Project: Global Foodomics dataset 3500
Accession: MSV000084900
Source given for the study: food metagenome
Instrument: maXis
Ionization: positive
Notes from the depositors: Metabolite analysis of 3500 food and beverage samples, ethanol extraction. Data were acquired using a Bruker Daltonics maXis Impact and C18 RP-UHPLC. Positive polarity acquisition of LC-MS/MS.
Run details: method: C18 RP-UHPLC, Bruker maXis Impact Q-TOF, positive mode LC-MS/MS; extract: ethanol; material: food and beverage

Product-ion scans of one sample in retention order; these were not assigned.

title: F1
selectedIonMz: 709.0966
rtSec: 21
m_z: [623.0299, 622.0286, 540.0038, 365.1044, 88.0757]
i: [134, 999, 51, 60, 110]

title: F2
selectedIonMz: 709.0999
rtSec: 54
m_z: [705.9884, 623.0357, 622.0271, 602.0280, 539.9968, 520.9890, 477.9953, 88.0750]
i: [44, 141, 999, 95, 45, 45, 54, 189]

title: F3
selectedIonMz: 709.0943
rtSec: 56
m_z: [624.0388, 623.0336, 622.0312, 406.9950, 88.0747, 70.0641]
i: [43, 174, 999, 35, 229, 41]

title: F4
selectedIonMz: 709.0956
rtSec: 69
m_z: [705.9708, 623.0277, 622.0306, 540.0085, 88.0766]
i: [43, 126, 999, 75, 155]

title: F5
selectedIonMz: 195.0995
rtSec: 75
m_z: [150.9690, 135.0440, 133.0294, 123.0825, 108.0540, 107.0482, 100.0738]
i: [66, 999, 55, 58, 72, 498, 53]

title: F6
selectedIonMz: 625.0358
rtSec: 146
m_z: [623.0319, 622.0291, 558.0176, 540.0068, 477.9898, 475.9941, 455.9869, 393.9708]
i: [196, 999, 36, 116, 43, 22, 22, 25]

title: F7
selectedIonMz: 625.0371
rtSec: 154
m_z: [623.0316, 622.0288, 558.0173, 540.0067, 477.9889, 475.9927, 455.9878, 393.9698]
i: [193, 999, 36, 120, 47, 23, 22, 24]

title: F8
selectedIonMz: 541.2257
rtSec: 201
m_z: [541.2247, 409.1801, 335.0940, 331.0533, 299.1088, 296.1181, 295.1084, 287.0601, 271.1201, 267.1201]
i: [999, 42, 67, 58, 43, 47, 49, 42, 47, 86]

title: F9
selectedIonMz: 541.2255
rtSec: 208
m_z: [541.2251, 335.0957, 295.1144, 267.1204, 209.1534]
i: [999, 30, 51, 43, 38]

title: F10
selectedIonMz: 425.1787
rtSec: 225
m_z: [425.1783, 321.1044, 305.1306, 267.1177, 264.1263, 263.1254, 253.1434, 223.0927, 209.0787, 203.0567, 119.0850]
i: [999, 40, 40, 58, 27, 76, 31, 41, 28, 42, 32]

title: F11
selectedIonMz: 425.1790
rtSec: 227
m_z: [425.1793, 377.0156, 307.1479, 263.1257, 247.0556, 232.0366, 209.0789, 203.0544, 171.0330, 161.1349, 157.0164, 151.0767, 147.0783, 109.0662, 107.0841]
i: [999, 40, 42, 63, 88, 50, 54, 91, 40, 86, 39, 50, 49, 46, 52]

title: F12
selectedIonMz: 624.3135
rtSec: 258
m_z: [622.0289, 558.0170, 540.0059, 477.9890, 475.9940, 455.9870, 393.9704]
i: [999, 40, 124, 46, 28, 25, 27]

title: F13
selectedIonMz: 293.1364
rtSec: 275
m_z: [293.1334, 275.1282, 257.1159, 237.1077, 229.1220, 222.0800, 221.0807, 207.0961, 205.0820, 204.0729, 203.0712, 191.0686, 179.0673, 175.0763, 173.0595, 171.0582, 129.0462, 123.0793]
i: [78, 76, 73, 46, 70, 78, 999, 65, 74, 64, 256, 80, 42, 76, 224, 45, 45, 46]

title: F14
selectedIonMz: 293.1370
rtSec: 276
m_z: [291.1557, 275.1283, 257.1131, 237.1094, 235.0955, 233.0786, 222.0846, 221.0804, 204.0687, 203.0692, 192.0686, 191.0713, 175.0780, 173.0592, 139.0068, 135.0069, 123.0786, 123.0421]
i: [30, 38, 43, 28, 46, 30, 118, 999, 53, 294, 34, 44, 35, 136, 87, 29, 51, 40]

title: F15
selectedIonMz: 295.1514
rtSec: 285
m_z: [275.1280, 264.0742, 257.1160, 234.0847, 233.0805, 229.1204, 222.0829, 221.0805, 217.0852, 215.0697, 205.0864, 203.0697, 191.0705, 187.0748, 175.0753, 173.0590, 161.0593, 117.0696]
i: [280, 96, 286, 170, 580, 97, 195, 999, 77, 805, 236, 567, 117, 333, 122, 285, 147, 95]

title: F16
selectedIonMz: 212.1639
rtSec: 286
m_z: [194.0066, 168.9954, 167.9932, 165.9765, 136.0155, 135.0133, 124.0213, 119.0832, 109.0657, 105.0685, 91.0538]
i: [113, 144, 999, 145, 73, 75, 55, 63, 75, 59, 56]

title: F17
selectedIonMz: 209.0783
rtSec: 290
m_z: [207.0934, 194.0092, 167.9928, 165.9786, 163.0345, 151.1134, 151.0354, 149.0950, 149.0638, 136.0196, 135.0839, 135.0119, 124.0219, 109.0081, 107.0828, 105.0690, 81.0705]
i: [58, 102, 999, 249, 48, 49, 67, 60, 44, 117, 54, 179, 89, 47, 56, 43, 42]

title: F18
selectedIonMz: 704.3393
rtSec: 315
m_z: [704.3366, 493.2173, 402.1409, 386.2053, 377.1606, 376.1618, 357.1432, 341.1588, 341.1242, 329.1874, 319.1417, 271.1186, 203.0802, 197.0751, 156.0765, 139.0054, 123.0408, 110.0716]
i: [549, 48, 101, 93, 46, 242, 48, 53, 70, 104, 136, 46, 149, 70, 999, 67, 48, 305]

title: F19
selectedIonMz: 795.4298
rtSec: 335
m_z: [795.4292, 757.2787, 571.2578, 570.2563, 451.1818, 437.2210, 427.2070, 426.2065, 425.2047, 371.2333, 297.1072, 290.1490, 274.1544, 245.1262, 226.1798, 198.1841, 146.0596, 129.1032]
i: [999, 52, 87, 313, 87, 68, 45, 54, 341, 137, 61, 91, 130, 52, 74, 61, 314, 154]

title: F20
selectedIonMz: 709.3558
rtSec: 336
m_z: [709.3546, 400.2258, 366.1489, 343.1996, 338.1479, 310.1404, 293.1279, 281.1270, 219.0764, 209.0768, 204.0845, 203.0808, 198.1493, 170.1530, 147.0758, 146.0596, 136.0747, 130.0485]
i: [103, 120, 172, 107, 142, 207, 177, 145, 142, 104, 111, 613, 167, 144, 999, 674, 150, 334]

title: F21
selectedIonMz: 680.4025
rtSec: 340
m_z: [680.4016, 456.2352, 455.2305, 410.2128, 371.2349, 336.1560, 311.1798, 310.1748, 290.1493, 274.1546, 245.1272, 226.1795, 198.1862, 197.0790, 146.0596, 129.1016, 123.0415, 84.0790]
i: [999, 116, 350, 86, 199, 147, 78, 592, 83, 142, 70, 110, 148, 61, 373, 158, 88, 67]

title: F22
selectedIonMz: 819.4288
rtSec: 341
m_z: [819.4278, 817.4172, 571.2557, 570.2591, 451.1793, 437.2223, 426.2072, 425.2029, 395.2336, 297.1066, 292.1635, 290.1513, 274.1550, 250.1782, 222.1837, 146.0598, 136.0764, 129.1013]
i: [999, 64, 107, 211, 104, 60, 81, 420, 92, 95, 54, 77, 122, 55, 64, 180, 50, 91]

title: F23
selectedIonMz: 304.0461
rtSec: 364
m_z: [304.0477, 249.1103, 219.1721, 169.9880, 168.9958, 167.9922, 166.9858, 139.0691, 138.0934, 138.0671, 137.0586, 136.0503, 136.0221, 135.0106, 123.0775, 123.0415, 121.0658, 109.0655]
i: [51, 37, 107, 80, 107, 999, 44, 29, 27, 395, 456, 43, 37, 27, 38, 72, 27, 80]

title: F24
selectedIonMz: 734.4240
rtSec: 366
m_z: [734.4233, 732.4318, 484.2617, 483.2639, 467.2102, 466.2085, 449.1792, 395.2352, 364.1913, 338.2094, 237.1106, 224.2014, 222.1851, 210.1119, 209.0771, 197.0782, 146.0597, 123.0406]
i: [999, 184, 43, 62, 32, 87, 24, 26, 35, 115, 37, 44, 48, 45, 28, 27, 134, 50]

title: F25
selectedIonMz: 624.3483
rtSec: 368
m_z: [622.0288, 558.0175, 540.0061, 477.9897, 475.9935, 455.9870, 393.9706]
i: [999, 39, 120, 46, 27, 22, 28]

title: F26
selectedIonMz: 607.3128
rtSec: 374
m_z: [384.1531, 339.1350, 327.1305, 295.1131, 293.1289, 282.1109, 237.1069, 236.1078, 224.1635, 217.1001, 203.0812, 196.1727, 165.0554, 147.0642, 146.0594, 137.0580, 123.0404, 118.0630]
i: [107, 121, 76, 74, 179, 208, 73, 129, 102, 76, 314, 70, 82, 103, 999, 81, 107, 118]

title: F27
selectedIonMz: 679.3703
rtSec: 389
m_z: [429.1854, 428.1822, 410.1713, 397.2488, 383.1585, 299.1361, 283.1282, 282.1126, 263.1035, 252.1935, 248.1088, 247.1069, 224.2009, 219.1142, 182.0803, 147.0627, 146.0599, 72.0815]
i: [106, 396, 113, 78, 114, 91, 235, 265, 85, 83, 158, 890, 235, 180, 85, 139, 999, 92]

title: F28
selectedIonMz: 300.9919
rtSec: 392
m_z: [300.9913, 284.2932, 268.0109, 267.0085, 209.0222, 167.9742, 166.9821, 165.9775, 139.0042, 138.9658, 137.0952, 123.0810, 122.0072, 119.0859, 109.1020, 109.0082, 106.0870, 95.0852]
i: [481, 31, 53, 22, 25, 74, 164, 999, 23, 37, 21, 25, 29, 28, 27, 21, 27, 28]

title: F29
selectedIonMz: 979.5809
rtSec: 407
m_z: [504.2967, 503.2982, 502.2926, 500.2774, 484.2823, 479.2986, 478.2921, 461.2802, 460.2827, 417.2419, 363.2836, 362.2783, 361.2732, 338.2783, 337.2736, 331.2792, 330.2776, 216.0622]
i: [72, 303, 999, 155, 259, 180, 980, 57, 164, 60, 69, 180, 768, 159, 740, 58, 59, 94]

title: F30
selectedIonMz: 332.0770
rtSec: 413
m_z: [332.0765, 291.0329, 290.0293, 169.9899, 168.9956, 167.9934, 166.9849, 166.0986, 165.0914, 152.0777, 151.0751, 147.0803, 137.0956, 137.0587, 133.0644, 124.0508, 123.0429, 119.0852]
i: [132, 24, 152, 95, 88, 999, 90, 52, 44, 47, 373, 46, 81, 23, 25, 49, 44, 37]

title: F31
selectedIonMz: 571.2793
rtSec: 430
m_z: [487.1973, 486.1909, 458.1969, 401.0990, 373.1080, 345.1100, 338.1384, 336.1581, 310.1436, 255.0655, 251.0690, 209.0770, 201.0543, 192.1018, 184.0730, 166.0861, 123.0410, 112.0752]
i: [269, 999, 268, 126, 355, 155, 321, 235, 306, 123, 139, 103, 260, 246, 619, 204, 142, 152]

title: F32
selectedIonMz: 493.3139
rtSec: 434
m_z: [493.3131, 491.3203, 433.2987, 321.1720, 295.1173, 251.1269, 237.1085, 209.0772, 195.1011, 184.0724, 181.0850, 163.0759, 155.0714, 124.9987, 123.0795, 123.0427, 104.1063, 99.0422]
i: [999, 19, 11, 15, 10, 15, 15, 12, 16, 121, 10, 10, 14, 13, 13, 17, 38, 13]

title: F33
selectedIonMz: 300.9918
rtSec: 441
m_z: [300.9925, 269.0184, 268.0090, 225.0470, 224.0417, 197.9493, 167.9753, 166.9835, 165.9777, 138.9656, 137.0938, 123.0790, 122.0021, 113.0586, 111.0818, 109.1019, 95.0860, 93.0695]
i: [624, 24, 47, 23, 32, 28, 61, 197, 999, 23, 22, 31, 23, 36, 54, 38, 25, 27]

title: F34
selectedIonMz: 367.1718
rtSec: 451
m_z: [367.1669, 365.2640, 365.1715, 352.3211, 350.1421, 349.1465, 348.1447, 321.2695, 320.2710, 237.1064, 209.0773, 169.9903, 168.9960, 167.9929, 137.0574, 123.0791, 123.0406, 83.0844]
i: [33, 79, 63, 67, 41, 110, 401, 30, 143, 55, 100, 143, 159, 999, 43, 31, 48, 35]

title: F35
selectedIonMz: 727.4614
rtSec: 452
m_z: [727.4608, 425.2111, 399.2004, 385.1840, 383.1694, 381.1926, 323.1454, 311.1484, 297.1295, 267.1172, 237.1111, 225.0726, 223.0954, 209.0780, 184.0721, 137.0566, 123.0413, 111.0811]
i: [999, 9, 9, 8, 14, 8, 11, 8, 10, 8, 11, 8, 13, 18, 34, 8, 17, 8]

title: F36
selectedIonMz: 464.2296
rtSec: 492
m_z: [461.3281, 355.0701, 300.0640, 299.0624, 283.0491, 282.0522, 281.0520, 265.0165, 226.0463, 225.0442, 224.0634, 223.0622, 207.0320, 181.0872, 169.9899, 168.9947, 167.9941, 97.0652]
i: [61, 75, 103, 495, 115, 131, 545, 75, 124, 442, 96, 404, 400, 57, 78, 79, 999, 65]

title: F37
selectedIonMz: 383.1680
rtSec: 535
m_z: [345.2771, 327.3046, 326.3064, 253.1035, 251.1220, 237.1095, 209.0793, 197.0802, 193.0862, 181.0826, 179.1059, 179.0695, 163.0735, 123.0414, 121.0617, 111.0796, 109.1012, 88.0759]
i: [38, 72, 999, 45, 37, 67, 64, 45, 38, 40, 34, 64, 40, 131, 46, 44, 38, 205]

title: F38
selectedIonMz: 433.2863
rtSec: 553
m_z: [433.2876, 431.3568, 418.2627, 417.2623, 416.2570, 377.2227, 376.2142, 375.2092, 349.1911, 231.1482, 217.1421, 216.1371, 214.1219, 209.0807, 203.1189, 202.1217, 189.1082, 188.1055]
i: [667, 78, 135, 99, 151, 372, 200, 691, 137, 510, 162, 999, 140, 108, 185, 131, 98, 343]

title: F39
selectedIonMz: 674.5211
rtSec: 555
m_z: [512.4718, 495.4604, 494.4568, 341.1595, 340.3221, 329.1553, 282.2782, 264.2715, 247.2431, 237.1081, 230.2113, 209.0787, 197.0791, 193.0839, 184.0735, 181.0854, 137.0568, 123.0426]
i: [183, 426, 999, 69, 104, 74, 239, 128, 74, 66, 84, 125, 79, 60, 131, 70, 112, 59]

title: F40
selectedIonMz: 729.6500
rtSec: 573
m_z: [589.4844, 573.4875, 571.5135, 570.5110, 553.5052, 552.4997, 534.4897, 378.3257, 377.3228, 376.3194, 355.3416, 354.3379, 298.2746, 280.2634, 272.2592, 262.2533, 184.0735]
i: [33, 31, 24, 112, 76, 307, 52, 26, 258, 999, 29, 111, 47, 116, 30, 93, 167]

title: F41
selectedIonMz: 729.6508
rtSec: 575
m_z: [589.4833, 573.4880, 571.5136, 570.5096, 553.5046, 552.4995, 535.4924, 534.4900, 376.3195, 355.3389, 354.3373, 316.2838, 298.2747, 280.2644, 272.2599, 263.2375, 262.2530, 184.0737]
i: [84, 88, 98, 365, 270, 999, 44, 202, 172, 49, 165, 55, 254, 380, 79, 92, 281, 368]

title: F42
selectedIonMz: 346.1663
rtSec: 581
m_z: [346.1660, 234.0405, 209.0275, 208.0248, 169.9893, 168.9961, 167.9934, 166.9856, 137.1323, 136.0216, 123.1167, 109.1012, 95.0856, 81.0700]
i: [163, 74, 26, 211, 78, 87, 999, 50, 59, 31, 174, 149, 75, 57]

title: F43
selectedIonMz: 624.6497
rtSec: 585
m_z: [623.0334, 622.0302, 540.0077, 314.3330, 313.3297, 312.3266]
i: [57, 324, 39, 25, 216, 999]

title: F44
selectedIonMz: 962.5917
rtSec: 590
m_z: [962.5916, 959.5519, 959.4782, 799.5367, 684.3675, 683.3614, 682.3483, 681.3453, 255.1245, 223.0935, 211.0927, 209.0795, 197.0788, 193.1174, 184.0733, 181.0850, 137.0574, 123.0425]
i: [999, 15, 16, 17, 26, 103, 31, 76, 15, 17, 17, 17, 16, 14, 24, 13, 19, 19]

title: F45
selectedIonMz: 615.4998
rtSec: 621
m_z: [615.5015, 613.5172, 613.4787, 598.4930, 597.4887, 523.4539, 337.2744, 335.2585, 329.1555, 311.1440, 261.2220, 197.0792, 163.1486, 149.1317, 135.1175, 123.0417, 121.1004, 95.0856]
i: [999, 109, 141, 115, 214, 141, 229, 196, 164, 96, 188, 102, 115, 130, 101, 156, 99, 173]

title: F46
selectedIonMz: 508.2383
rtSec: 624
m_z: [342.2545, 341.2509, 297.2100, 296.2129, 295.2094, 261.2202, 225.1297, 197.1366, 183.1191, 181.1039, 171.1192, 167.0885, 137.0421, 123.1163, 121.1002, 115.0573, 109.1017, 95.0859]
i: [90, 317, 42, 223, 999, 55, 59, 33, 32, 33, 38, 39, 26, 38, 28, 27, 46, 54]

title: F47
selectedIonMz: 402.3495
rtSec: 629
m_z: [402.3506, 255.1226, 191.1058, 178.0945, 177.0910, 167.9937, 166.9855, 163.0748, 151.0753, 150.0675, 149.0968, 139.0737, 138.0660, 137.0597, 136.0516, 123.1171, 123.0422, 109.1018]
i: [468, 63, 98, 157, 897, 888, 58, 175, 62, 148, 68, 62, 460, 999, 336, 58, 120, 70]

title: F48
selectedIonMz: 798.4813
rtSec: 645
m_z: [798.4802, 795.5724, 782.4749, 781.4713, 780.4694, 613.4852, 416.3660, 351.2558, 338.2754, 337.2745, 277.2172, 259.2048, 197.0758, 184.0734, 169.9891, 168.9957, 167.9934, 121.1006]
i: [186, 27, 46, 111, 205, 34, 28, 31, 42, 114, 37, 47, 28, 116, 87, 92, 999, 25]

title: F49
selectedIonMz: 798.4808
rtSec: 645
m_z: [798.4823, 796.5663, 782.4686, 781.4743, 780.4701, 416.3669, 351.2548, 337.2746, 335.2594, 277.2146, 259.2066, 184.0736, 169.9892, 168.9959, 167.9936, 135.1167, 123.0414, 95.0862]
i: [143, 22, 31, 102, 186, 22, 27, 96, 32, 32, 39, 113, 72, 81, 999, 25, 30, 22]

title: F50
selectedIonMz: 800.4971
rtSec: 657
m_z: [800.4998, 798.5884, 784.4867, 783.4905, 782.4851, 622.5750, 615.4990, 353.2659, 338.2801, 337.2744, 335.2577, 279.2313, 261.2190, 184.0726, 169.9892, 168.9961, 167.9932, 123.0407]
i: [141, 28, 53, 122, 240, 25, 37, 30, 31, 102, 27, 39, 34, 59, 62, 80, 999, 32]

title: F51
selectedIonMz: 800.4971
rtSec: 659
m_z: [800.4971, 784.4891, 783.4884, 782.4863, 353.2679, 338.2783, 337.2743, 335.2577, 279.2317, 261.2238, 184.0733, 169.9897, 168.9961, 167.9934]
i: [128, 41, 115, 199, 34, 25, 80, 27, 39, 27, 22, 66, 82, 999]

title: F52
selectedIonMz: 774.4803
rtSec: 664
m_z: [774.4784, 771.5769, 757.4723, 756.4713, 479.3743, 351.2529, 337.2750, 314.2782, 313.2724, 277.2164, 259.2054, 184.0735, 181.0814, 169.9889, 168.9962, 167.9933, 137.0577, 95.0853]
i: [191, 31, 81, 189, 31, 42, 27, 30, 141, 60, 60, 238, 31, 83, 122, 999, 31, 28]

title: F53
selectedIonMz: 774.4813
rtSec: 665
m_z: [774.4807, 771.5769, 758.4724, 757.4726, 756.4702, 351.2551, 333.2409, 313.2730, 277.2187, 259.2049, 195.0980, 184.0732, 169.9892, 168.9969, 167.9938, 137.0582, 125.0960, 123.0424]
i: [238, 67, 56, 90, 224, 51, 46, 190, 92, 78, 47, 301, 103, 84, 999, 41, 42, 49]

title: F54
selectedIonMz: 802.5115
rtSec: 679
m_z: [802.5136, 799.6077, 786.4994, 785.5038, 784.5025, 617.5183, 339.2908, 338.2775, 337.2750, 245.2263, 184.0711, 169.9890, 168.9957, 167.9932]
i: [115, 24, 43, 97, 207, 22, 51, 24, 84, 22, 24, 67, 75, 999]

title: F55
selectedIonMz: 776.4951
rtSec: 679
m_z: [776.4955, 760.4835, 759.4885, 758.4876, 617.5100, 591.4979, 353.2690, 335.2575, 314.2760, 313.2744, 279.2319, 261.2181, 185.0767, 184.0726, 169.9895, 168.9966, 167.9935, 95.0852]
i: [195, 76, 115, 247, 24, 36, 65, 57, 35, 158, 44, 32, 24, 471, 83, 123, 999, 30]

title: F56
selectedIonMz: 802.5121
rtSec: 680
m_z: [802.5132, 786.5073, 785.5036, 784.5023, 617.5146, 355.2853, 353.2696, 339.2899, 338.2763, 337.2725, 279.2325, 169.9895, 168.9962, 167.9932, 95.0870]
i: [155, 44, 138, 195, 31, 36, 29, 66, 20, 71, 35, 88, 111, 999, 24]

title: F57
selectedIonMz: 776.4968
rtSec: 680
m_z: [776.4939, 773.5908, 760.4893, 759.4890, 758.4884, 520.2601, 428.2103, 353.2721, 335.2597, 313.2754, 279.2325, 261.2215, 184.0733, 169.9886, 168.9958, 167.9931, 95.0861]
i: [163, 28, 54, 105, 244, 23, 21, 40, 30, 116, 42, 37, 406, 103, 94, 999, 28]

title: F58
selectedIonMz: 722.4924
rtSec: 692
m_z: [686.4393, 685.4370, 665.4618, 664.4580, 663.4540, 609.3984, 608.3950, 607.3917, 553.3346, 552.3328, 551.3294, 497.2735, 496.2709, 495.2670, 440.2076, 439.2045, 383.1427]
i: [72, 329, 68, 297, 622, 69, 387, 917, 67, 342, 999, 49, 302, 889, 42, 159, 25]

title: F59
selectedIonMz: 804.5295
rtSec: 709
m_z: [804.5308, 801.6174, 787.5193, 786.5161, 430.2262, 341.3096, 340.2932, 339.2914, 337.2709, 253.1025, 223.0956, 195.1037, 181.0833, 169.9882, 168.9971, 167.9935, 123.0410, 121.1018]
i: [102, 43, 89, 269, 32, 36, 35, 99, 41, 61, 34, 45, 38, 70, 102, 999, 41, 35]

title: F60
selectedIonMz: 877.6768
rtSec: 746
m_z: [877.6752, 875.6081, 499.2567, 461.2354, 443.2310, 369.1876, 365.1645, 323.1411, 311.1465, 263.1279, 237.1080, 235.1294, 211.0931, 209.0754, 195.1000, 181.0838, 165.0497, 123.0396]
i: [999, 10, 11, 12, 17, 13, 10, 10, 10, 9, 13, 11, 12, 12, 13, 21, 10, 22]

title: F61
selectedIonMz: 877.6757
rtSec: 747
m_z: [877.6758, 875.6258, 875.5363, 875.4009, 874.6927, 457.2271, 425.2224, 419.1965, 405.2184, 309.2800, 283.1163, 271.1157, 255.1191, 209.1108, 197.0782, 195.0968, 137.0567, 123.0417]
i: [999, 9, 6, 8, 6, 6, 6, 8, 6, 12, 7, 10, 7, 7, 13, 9, 8, 13]

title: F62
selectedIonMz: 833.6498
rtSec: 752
m_z: [833.6496, 441.2082, 419.1895, 415.2017, 401.1788, 381.1894, 351.1818, 283.1141, 251.1232, 237.1080, 211.0935, 197.0769, 195.0984, 181.0825, 179.0676, 153.0553, 137.0586, 123.0416]
i: [999, 15, 15, 14, 15, 20, 14, 15, 15, 15, 16, 20, 15, 14, 16, 20, 27, 40]

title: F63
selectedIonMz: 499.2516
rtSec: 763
m_z: [499.2477, 309.1656, 295.1511, 255.1220, 253.1038, 251.1234, 237.1093, 235.1295, 223.0943, 221.1156, 209.0782, 197.0783, 195.0997, 193.0837, 181.0820, 179.0659, 137.0563, 123.0415]
i: [273, 217, 247, 221, 345, 294, 471, 230, 450, 254, 341, 302, 341, 206, 632, 416, 401, 999]

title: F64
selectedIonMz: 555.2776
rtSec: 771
m_z: [553.2910, 313.1599, 311.1480, 295.1519, 295.1168, 253.1049, 251.1249, 237.1094, 223.0947, 209.0797, 195.0991, 193.0823, 181.0831, 179.0680, 177.0887, 137.0562, 123.0416, 121.0624]
i: [317, 305, 529, 485, 378, 317, 702, 567, 343, 666, 325, 419, 590, 329, 314, 709, 999, 321]

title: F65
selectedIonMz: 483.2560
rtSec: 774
m_z: [481.2445, 351.1800, 295.1507, 293.1362, 277.1428, 237.1101, 235.1296, 223.0956, 209.0781, 197.0780, 195.0983, 181.0837, 179.0666, 177.0869, 163.0725, 137.0575, 123.0417, 121.0627]
i: [303, 295, 276, 270, 234, 662, 338, 310, 562, 266, 366, 303, 262, 230, 253, 360, 999, 307]

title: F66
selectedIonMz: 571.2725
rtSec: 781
m_z: [329.1573, 325.1613, 323.1453, 313.1599, 311.1479, 295.1513, 267.1182, 251.1268, 237.1093, 235.1318, 223.0931, 209.0784, 197.0777, 195.0987, 193.0838, 181.0835, 137.0581, 123.0416]
i: [426, 323, 272, 335, 393, 259, 310, 295, 444, 269, 314, 437, 546, 367, 398, 512, 523, 999]

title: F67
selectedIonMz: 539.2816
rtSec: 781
m_z: [539.2808, 537.2594, 295.1478, 295.1171, 293.1359, 282.2787, 267.1199, 251.1251, 237.1097, 235.1306, 223.0941, 209.0776, 197.0793, 195.0988, 193.0822, 181.0835, 177.0892, 123.0420]
i: [381, 423, 347, 398, 328, 411, 320, 354, 750, 368, 493, 577, 386, 465, 458, 556, 333, 999]

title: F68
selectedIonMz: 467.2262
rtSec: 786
m_z: [465.2772, 465.2329, 281.1342, 267.1196, 251.1245, 237.1086, 235.0948, 223.0942, 221.1133, 209.0777, 195.1005, 193.0836, 181.0833, 179.0662, 177.0884, 163.0719, 123.0417, 121.0600]
i: [315, 919, 270, 477, 261, 464, 348, 462, 322, 786, 259, 656, 575, 338, 266, 299, 999, 270]
